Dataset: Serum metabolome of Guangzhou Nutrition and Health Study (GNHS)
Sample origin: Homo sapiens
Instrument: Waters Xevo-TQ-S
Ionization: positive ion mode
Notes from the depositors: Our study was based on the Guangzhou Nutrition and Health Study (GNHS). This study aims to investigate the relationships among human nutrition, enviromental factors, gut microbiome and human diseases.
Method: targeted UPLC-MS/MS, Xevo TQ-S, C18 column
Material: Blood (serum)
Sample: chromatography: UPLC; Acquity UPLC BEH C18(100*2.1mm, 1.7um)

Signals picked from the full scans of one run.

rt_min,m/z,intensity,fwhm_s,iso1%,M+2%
12.55,263.100,4.9e3,1,-,-
12.57,583.200,3.1e3,2,-,-
12.58,538.200,1.5e4,1,-,-
12.58,435.100,6.5e3,2,-,-
12.61,387.100,5.2e3,1,-,-
12.63,538.080,4.5e3,2,-,-
12.68,538.200,8.4e3,3,-,-
12.71,435.100,2.3e3,3,-,-
12.76,538.080,7.7e3,4,-,-
12.76,263.100,5.4e3,3,-,-
12.80,387.100,7.3e3,4,-,-
12.82,563.200,1.9e3,1,-,-
12.83,538.080,9.6e3,2,-,-
12.86,401.100,3.5e3,2,-,-
12.88,435.100,8.4e3,3,-,-
12.88,387.100,5.5e3,3,-,-
12.92,538.080,5.6e3,2,-,-
12.93,401.100,4.6e3,4,-,-
12.94,435.100,1.1e4,1,-,-
